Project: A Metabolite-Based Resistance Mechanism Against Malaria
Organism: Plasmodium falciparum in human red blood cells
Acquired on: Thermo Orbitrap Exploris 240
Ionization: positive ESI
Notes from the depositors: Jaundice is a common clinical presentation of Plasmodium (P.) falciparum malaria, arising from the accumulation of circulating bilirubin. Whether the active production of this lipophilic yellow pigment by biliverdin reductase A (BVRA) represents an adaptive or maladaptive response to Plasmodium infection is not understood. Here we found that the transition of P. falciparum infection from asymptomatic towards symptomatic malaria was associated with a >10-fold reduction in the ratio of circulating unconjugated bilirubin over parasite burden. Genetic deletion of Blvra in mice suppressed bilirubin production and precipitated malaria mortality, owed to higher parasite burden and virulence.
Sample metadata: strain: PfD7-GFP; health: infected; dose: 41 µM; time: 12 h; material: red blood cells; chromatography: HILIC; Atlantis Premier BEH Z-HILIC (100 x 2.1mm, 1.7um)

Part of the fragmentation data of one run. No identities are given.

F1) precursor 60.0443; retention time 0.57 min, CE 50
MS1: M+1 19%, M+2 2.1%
42.0338 (1), 43.0178 (33), 60.0443 (100)

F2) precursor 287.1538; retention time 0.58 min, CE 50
81.0704 (20), 97.0050 (31), 99.0807 (22), 177.0678 (64), 180.0808 (100)

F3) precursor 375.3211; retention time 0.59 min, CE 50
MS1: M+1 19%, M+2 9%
55.7414 (77), 56.5743 (100), 58.0255 (82), 234.2441 (80)

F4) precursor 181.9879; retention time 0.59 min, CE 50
53.6775 (95), 55.5780 (94), 76.8040 (95), 110.6260 (100), 137.7506 (93), 174.0729 (87)

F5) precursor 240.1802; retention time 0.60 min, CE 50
51.6507 (100), 56.7433 (70), 66.5805 (89), 66.8199 (74), 69.2356 (79), 122.0162 (82)

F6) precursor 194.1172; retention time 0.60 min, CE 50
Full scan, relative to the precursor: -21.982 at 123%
58.0651 (39), 135.0441 (100), 170.8966 (18), 194.1178 (66)

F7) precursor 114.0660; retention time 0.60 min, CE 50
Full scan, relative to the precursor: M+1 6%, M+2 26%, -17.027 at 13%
44.0494 (91), 114.0660 (100)

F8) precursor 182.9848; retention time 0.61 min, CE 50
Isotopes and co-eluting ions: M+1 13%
95.8590 (71), 113.9636 (70), 130.1530 (69), 161.1399 (77), 171.1868 (100)

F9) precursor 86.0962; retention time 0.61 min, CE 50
86.0967 (100)

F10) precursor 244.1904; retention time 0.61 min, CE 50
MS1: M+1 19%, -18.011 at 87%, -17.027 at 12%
56.3143 (82), 61.1325 (87), 62.7270 (88), 68.1494 (100), 85.5125 (85), 106.9889 (88)

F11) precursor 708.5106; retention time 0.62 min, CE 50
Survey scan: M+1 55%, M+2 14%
93.9037 (16), 202.9974 (17), 327.0777 (75), 383.1419 (65), 439.2042 (66), 495.2675 (100), 551.3284 (81), 564.6709 (22), 607.3904 (38)

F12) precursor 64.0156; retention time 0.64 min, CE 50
40.7163 (97), 42.9786 (96), 43.3724 (99), 43.9041 (89), 44.2822 (88), 48.8708 (94), 55.4524 (90), 55.6657 (100), 58.2243 (94), 61.9729 (95)

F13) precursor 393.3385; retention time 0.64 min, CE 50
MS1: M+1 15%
54.0137 (14), 153.8889 (16), 173.9989 (16), 250.1567 (21), 322.2516 (100)

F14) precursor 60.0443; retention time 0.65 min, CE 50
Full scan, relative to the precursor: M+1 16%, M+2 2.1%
42.0338 (1), 43.0178 (36), 60.0443 (100)

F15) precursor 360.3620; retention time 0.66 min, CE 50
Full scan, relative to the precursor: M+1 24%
58.0651 (96), 91.0539 (100), 304.2330 (44), 360.3647 (96)

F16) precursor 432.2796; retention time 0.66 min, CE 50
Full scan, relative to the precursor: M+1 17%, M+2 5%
57.9950 (79), 85.7064 (97), 86.1411 (100), 89.0605 (88), 90.2075 (90), 98.3304 (83), 131.1425 (76), 155.5665 (81), 226.6972 (95)

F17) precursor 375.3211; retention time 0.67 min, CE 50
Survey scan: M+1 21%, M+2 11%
60.0956 (79), 68.2015 (100), 68.3199 (80), 83.7206 (81), 86.5389 (76), 186.4963 (80), 226.2473 (77)

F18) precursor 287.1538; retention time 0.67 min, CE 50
65.0982 (18), 97.0050 (54), 111.0214 (20), 128.9727 (18), 177.0678 (74), 180.0806 (100)

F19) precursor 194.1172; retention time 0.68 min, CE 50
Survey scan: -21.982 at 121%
58.0652 (20), 135.0438 (100), 142.0033 (15), 194.1180 (42)

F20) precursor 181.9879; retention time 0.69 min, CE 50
45.1455 (88), 46.9259 (100), 56.5286 (100), 75.7065 (89), 141.1544 (91), 145.1888 (98)

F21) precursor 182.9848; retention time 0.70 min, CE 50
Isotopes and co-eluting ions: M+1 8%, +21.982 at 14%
85.9131 (99), 97.3954 (95), 124.4537 (100)

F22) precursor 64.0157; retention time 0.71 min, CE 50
40.3819 (91), 40.3840 (84), 42.0396 (100), 43.4483 (85), 43.4944 (86), 53.0841 (96), 54.4185 (94), 56.9269 (84), 61.0712 (95), 61.6527 (84)

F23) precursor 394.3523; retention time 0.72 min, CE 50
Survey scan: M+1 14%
87.1395 (53), 135.4456 (59), 212.9407 (58), 338.3239 (51), 394.3473 (100)

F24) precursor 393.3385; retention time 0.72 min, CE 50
146.7249 (28), 318.5203 (33), 322.2541 (100)

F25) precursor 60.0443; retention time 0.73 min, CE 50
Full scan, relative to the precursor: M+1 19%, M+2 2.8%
42.0338 (1), 43.0178 (35), 60.0443 (100)

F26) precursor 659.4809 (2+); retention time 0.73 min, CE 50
158.1300 (84), 177.1112 (85), 277.1382 (89), 366.8518 (89), 485.1321 (95), 642.8754 (96), 774.2664 (100), 1081.0328 (98), 1147.8770 (90), 1193.8783 (91)

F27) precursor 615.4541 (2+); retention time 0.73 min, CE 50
133.0853 (100), 133.4401 (51), 324.9475 (57), 531.6089 (61), 618.0399 (59), 723.8935 (75), 772.5204 (59)

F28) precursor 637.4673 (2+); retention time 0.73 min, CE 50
133.0863 (100), 145.6097 (34), 193.0370 (37), 211.6631 (46), 228.4320 (53), 240.0396 (40), 272.2513 (36), 434.2436 (44), 720.8173 (43)

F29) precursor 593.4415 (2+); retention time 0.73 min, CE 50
133.0854 (100), 168.5899 (79), 186.5487 (64), 231.9203 (74), 259.2552 (68), 443.3313 (75), 801.0979 (77)

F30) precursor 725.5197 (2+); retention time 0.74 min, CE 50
200.6400 (77), 1038.6790 (100)

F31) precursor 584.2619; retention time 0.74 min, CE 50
197.1082 (4), 211.1233 (6), 212.1311 (6), 225.1024 (8), 239.1179 (7), 240.1253 (6), 271.1443 (9), 286.1327 (5), 299.1389 (100), 300.1434 (8)

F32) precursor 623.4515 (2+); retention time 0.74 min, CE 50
133.0861 (100), 136.1559 (48), 177.1111 (52), 705.6370 (47), 836.0001 (57), 839.2662 (47), 1229.5790 (52)

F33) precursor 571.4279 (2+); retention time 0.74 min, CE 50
128.0715 (44), 133.0858 (100), 228.4261 (55), 376.5107 (50), 431.4509 (39), 556.0982 (44), 639.0413 (43)

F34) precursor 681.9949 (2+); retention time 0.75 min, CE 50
205.5523 (78), 366.2431 (100)

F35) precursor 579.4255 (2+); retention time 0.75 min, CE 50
133.0859 (100), 162.0501 (65), 212.7375 (59), 355.6370 (66), 698.8474 (63), 773.5665 (77), 787.2715 (64), 1012.3354 (58)

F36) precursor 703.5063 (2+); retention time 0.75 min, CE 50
160.0344 (97), 248.1633 (90), 257.1503 (91), 268.4975 (90), 369.0566 (90), 556.8950 (96), 575.1364 (92), 603.8219 (89), 678.1279 (89), 1038.0059 (100)

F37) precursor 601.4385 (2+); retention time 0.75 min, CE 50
133.0863 (100), 135.1314 (69), 171.0865 (70), 497.6279 (70), 1151.5220 (68)

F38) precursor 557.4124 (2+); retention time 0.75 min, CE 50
128.7112 (60), 133.0862 (100), 151.3412 (65), 405.2741 (64)

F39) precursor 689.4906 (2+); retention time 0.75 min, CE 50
168.7649 (97), 235.4406 (99), 302.7861 (97), 400.5970 (97), 439.5670 (100), 806.3704 (99), 1147.1693 (98), 1230.5631 (95), 1311.0066 (97), 1372.6995 (96)

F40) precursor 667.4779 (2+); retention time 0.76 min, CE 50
181.4120 (73), 228.4279 (85), 483.7484 (83), 500.4404 (88), 525.8798 (82), 541.4732 (100), 586.8115 (78), 1220.0221 (85)

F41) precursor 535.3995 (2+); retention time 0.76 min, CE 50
120.1871 (63), 133.0862 (100), 249.3484 (70), 286.0767 (80), 698.8685 (72)

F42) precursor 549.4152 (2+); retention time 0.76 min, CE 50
133.0859 (100), 140.5795 (84), 281.7011 (73), 762.6977 (84)

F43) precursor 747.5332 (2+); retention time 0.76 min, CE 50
430.1423 (99), 624.3175 (88), 787.2359 (100)

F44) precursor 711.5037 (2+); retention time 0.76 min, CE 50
392.4185 (76), 567.1055 (72), 752.9503 (79), 1009.5413 (100)

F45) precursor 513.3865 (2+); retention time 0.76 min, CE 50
126.3411 (76), 127.1858 (78), 133.0858 (88), 235.7526 (80), 261.1638 (100), 347.7188 (92)

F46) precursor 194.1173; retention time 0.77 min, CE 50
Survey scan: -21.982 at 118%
53.0015 (19), 58.0649 (22), 135.0438 (100), 190.0304 (20), 194.1175 (63)

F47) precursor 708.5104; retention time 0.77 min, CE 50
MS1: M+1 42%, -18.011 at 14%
85.0358 (7), 247.8065 (7), 251.0462 (9), 327.0776 (64), 383.1408 (56), 439.2011 (63), 495.2659 (100), 551.3281 (87), 607.3896 (41), 663.4591 (12)

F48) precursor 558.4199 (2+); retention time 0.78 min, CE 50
116.2848 (81), 117.0913 (100), 138.9382 (74), 159.3314 (74), 963.6813 (88)

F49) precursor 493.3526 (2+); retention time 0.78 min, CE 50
120.1364 (72), 162.1391 (75), 227.6866 (100), 507.6766 (87), 773.2687 (82)

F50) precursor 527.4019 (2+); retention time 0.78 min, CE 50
167.8176 (100), 178.1146 (99), 198.4548 (85), 555.5347 (92)

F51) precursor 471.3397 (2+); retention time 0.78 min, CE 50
104.3898 (82), 156.8870 (88), 290.5867 (89), 330.7966 (85), 483.3990 (100)

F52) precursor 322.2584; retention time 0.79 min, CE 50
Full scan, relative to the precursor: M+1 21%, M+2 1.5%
67.7093 (79), 72.0049 (78), 72.8013 (82), 104.8020 (100), 110.5305 (84), 149.5649 (84), 164.3501 (81)

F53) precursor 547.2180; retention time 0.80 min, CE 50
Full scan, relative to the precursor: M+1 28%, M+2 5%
78.0255 (68), 229.0924 (100), 257.0917 (96), 406.4115 (83), 457.3944 (82)

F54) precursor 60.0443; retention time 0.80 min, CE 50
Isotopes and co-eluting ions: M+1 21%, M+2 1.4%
42.0337 (1), 43.0178 (38), 60.0443 (100)

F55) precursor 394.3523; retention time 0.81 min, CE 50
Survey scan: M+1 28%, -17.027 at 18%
52.0654 (69), 73.9081 (69), 89.0601 (100), 120.1064 (65), 172.2130 (62), 215.8491 (63), 394.3486 (98)

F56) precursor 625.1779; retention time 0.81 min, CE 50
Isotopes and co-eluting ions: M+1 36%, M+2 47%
491.1212 (24), 492.1287 (36), 493.1352 (100), 506.1461 (46), 507.1476 (25), 551.1415 (38), 552.1509 (77), 565.1558 (70), 566.1615 (38), 625.1821 (37)

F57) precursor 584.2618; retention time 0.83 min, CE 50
143.2054 (12), 196.5019 (11), 299.1388 (100), 300.1450 (15), 343.5818 (13), 496.1467 (14)

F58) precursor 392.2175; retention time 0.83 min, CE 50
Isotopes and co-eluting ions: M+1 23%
80.0405 (89), 94.0045 (100), 118.0735 (87), 283.1066 (86)

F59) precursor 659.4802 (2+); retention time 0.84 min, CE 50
217.5343 (89), 1100.1824 (100)

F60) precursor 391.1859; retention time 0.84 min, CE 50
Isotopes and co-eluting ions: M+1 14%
89.0600 (100), 93.9986 (68), 159.5850 (62), 187.3059 (80), 249.2574 (77)

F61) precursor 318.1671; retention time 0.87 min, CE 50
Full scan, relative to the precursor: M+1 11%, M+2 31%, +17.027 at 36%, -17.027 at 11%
62.9997 (100), 69.0334 (58), 258.1046 (31), 300.1090 (48)

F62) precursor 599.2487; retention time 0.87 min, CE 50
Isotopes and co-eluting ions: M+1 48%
80.9538 (8), 89.0600 (10), 211.1226 (16), 212.1312 (12), 225.1002 (11), 271.1446 (26), 299.1394 (100), 514.5245 (9), 535.0259 (9)

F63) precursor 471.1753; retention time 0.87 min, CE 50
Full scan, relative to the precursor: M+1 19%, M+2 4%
58.9598 (28), 112.0084 (29), 225.1040 (34), 253.1691 (34), 299.1408 (48), 325.1177 (100), 339.1405 (31), 411.1607 (33)

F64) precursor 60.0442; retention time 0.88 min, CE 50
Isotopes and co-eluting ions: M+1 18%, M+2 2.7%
42.0337 (1), 43.0178 (37), 60.0443 (100)

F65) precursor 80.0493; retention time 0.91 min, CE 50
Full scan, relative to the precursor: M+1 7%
64.9844 (5), 80.0494 (100)

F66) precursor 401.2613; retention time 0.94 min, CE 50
67.1377 (17), 73.7963 (17), 85.0283 (100), 89.0839 (18), 136.5994 (20), 161.0861 (20)

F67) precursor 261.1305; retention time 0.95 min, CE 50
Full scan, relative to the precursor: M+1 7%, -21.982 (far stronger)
62.9656 (98), 109.8453 (100), 133.9836 (95), 139.9013 (93)

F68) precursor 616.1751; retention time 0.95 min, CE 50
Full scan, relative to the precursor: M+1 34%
102.9023 (4), 139.0973 (5), 468.1059 (8), 482.1202 (7), 483.1257 (13), 497.1424 (52), 498.1510 (78), 557.1633 (67), 616.1774 (100)

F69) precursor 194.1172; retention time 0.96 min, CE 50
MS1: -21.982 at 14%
58.0650 (28), 60.9769 (5), 107.0488 (27), 135.0442 (100), 194.1175 (56)

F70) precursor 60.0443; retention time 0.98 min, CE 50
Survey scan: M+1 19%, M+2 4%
42.0337 (2), 43.0178 (35), 60.0443 (100)

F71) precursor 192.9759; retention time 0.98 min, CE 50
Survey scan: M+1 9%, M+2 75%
44.3846 (64), 86.0455 (74), 107.9598 (100)

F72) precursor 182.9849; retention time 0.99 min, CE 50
67.9350 (29), 113.9635 (31), 120.8479 (25), 150.0562 (32), 151.0299 (26), 151.0583 (100)

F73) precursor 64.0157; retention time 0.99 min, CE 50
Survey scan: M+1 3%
48.9826 (91), 57.0802 (88), 57.2618 (96), 58.6815 (100), 60.6303 (85)

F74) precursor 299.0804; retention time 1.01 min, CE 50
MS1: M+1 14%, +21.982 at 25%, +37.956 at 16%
96.8826 (100), 127.9745 (99), 138.1615 (91), 183.8920 (98), 189.9930 (95), 280.6877 (96)

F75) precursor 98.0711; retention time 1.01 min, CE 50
41.0386 (7), 56.9051 (6), 57.0698 (100), 98.0714 (54)

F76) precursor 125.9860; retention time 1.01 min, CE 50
43.6923 (47), 108.0445 (100), 109.2262 (55)

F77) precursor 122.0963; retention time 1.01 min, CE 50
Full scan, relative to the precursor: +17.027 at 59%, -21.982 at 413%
68.0892 (17), 122.0965 (100)

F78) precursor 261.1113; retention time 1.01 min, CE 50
127.0708 (90), 130.1042 (100), 234.8604 (89), 253.9477 (87)

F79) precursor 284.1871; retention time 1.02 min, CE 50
55.1365 (87), 77.1500 (87), 213.4100 (93), 274.7463 (100)

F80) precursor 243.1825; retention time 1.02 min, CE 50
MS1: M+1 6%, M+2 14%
67.8553 (25), 102.0914 (100), 169.7610 (27), 234.5747 (23)

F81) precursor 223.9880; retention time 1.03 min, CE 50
66.7481 (100), 84.7804 (89), 109.4402 (88)

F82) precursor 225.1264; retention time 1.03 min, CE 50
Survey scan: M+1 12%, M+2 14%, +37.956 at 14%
58.0651 (100), 83.8883 (45), 140.0692 (53), 168.0692 (70), 208.8059 (43), 225.1281 (56)

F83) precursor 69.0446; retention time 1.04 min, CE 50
52.8928 (18), 69.0446 (100)

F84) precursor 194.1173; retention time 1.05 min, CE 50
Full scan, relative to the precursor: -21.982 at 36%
58.0652 (21), 107.0495 (21), 135.0441 (100), 194.1173 (61)

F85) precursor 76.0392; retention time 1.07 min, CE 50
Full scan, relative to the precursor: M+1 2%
45.5049 (24), 76.0395 (100)

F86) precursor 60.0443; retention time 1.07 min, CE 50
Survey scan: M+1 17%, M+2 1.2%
42.0338 (2), 43.0178 (35), 60.0444 (100)

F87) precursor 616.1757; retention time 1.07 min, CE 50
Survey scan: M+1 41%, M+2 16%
212.9955 (35), 244.7748 (36), 246.9150 (40), 363.2156 (36), 498.1544 (51), 557.1644 (78), 616.1799 (100)

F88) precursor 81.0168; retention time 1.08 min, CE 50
55.0236 (4), 63.0064 (12), 65.9934 (25), 81.0169 (100)

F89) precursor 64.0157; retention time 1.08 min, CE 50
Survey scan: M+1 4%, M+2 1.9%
40.3630 (85), 41.3591 (81), 41.4978 (77), 52.4249 (100)

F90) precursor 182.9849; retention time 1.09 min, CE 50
42.0165 (45), 42.8773 (55), 46.2962 (50), 49.7243 (54), 59.2419 (45), 108.1934 (44), 122.2903 (47), 139.6248 (46), 151.0585 (100), 152.5433 (46)

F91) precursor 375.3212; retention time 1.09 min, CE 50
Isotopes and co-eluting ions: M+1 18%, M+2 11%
51.2003 (93), 56.5376 (100), 57.8884 (95), 72.3167 (92), 85.3977 (88), 163.6286 (94), 176.6303 (99)

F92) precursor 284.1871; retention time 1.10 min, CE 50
54.6303 (90), 78.1324 (85), 94.3505 (97), 122.1853 (85), 124.0477 (98), 168.3225 (100), 183.1905 (91), 215.6933 (87), 242.0219 (86), 276.6290 (98)

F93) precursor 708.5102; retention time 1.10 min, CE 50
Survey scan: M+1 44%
183.8114 (17), 236.2569 (19), 238.8380 (21), 327.0786 (70), 383.1429 (56), 439.2025 (52), 495.2620 (100), 551.3303 (77), 607.3892 (27), 669.6227 (21)

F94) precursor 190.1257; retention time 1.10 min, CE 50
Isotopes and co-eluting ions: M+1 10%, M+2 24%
58.7860 (75), 91.7884 (71), 101.6379 (66), 117.0487 (72), 145.1679 (74), 159.5193 (73), 190.1252 (100)

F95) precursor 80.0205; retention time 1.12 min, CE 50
62.0138 (100), 63.9977 (92), 65.0013 (69), 80.0195 (71)

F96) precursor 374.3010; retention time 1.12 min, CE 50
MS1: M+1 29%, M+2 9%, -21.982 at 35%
52.8630 (100), 59.6101 (93), 73.2646 (94), 105.0551 (98), 161.6797 (95)

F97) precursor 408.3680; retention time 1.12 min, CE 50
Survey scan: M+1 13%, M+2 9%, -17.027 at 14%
68.9980 (82), 83.8778 (99), 142.0688 (80), 156.9591 (100)

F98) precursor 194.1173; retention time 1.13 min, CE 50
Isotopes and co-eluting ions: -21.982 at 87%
58.0653 (39), 65.0799 (18), 135.0438 (100), 194.1185 (37)

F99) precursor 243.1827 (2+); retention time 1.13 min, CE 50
57.8668 (79), 84.5234 (91), 102.0916 (94), 109.3256 (84), 169.1156 (100), 225.6843 (85), 226.0149 (78), 389.5125 (88), 473.8423 (97)

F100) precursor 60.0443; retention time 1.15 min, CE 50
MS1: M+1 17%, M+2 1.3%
42.0337 (1), 43.0178 (32), 60.0443 (100)
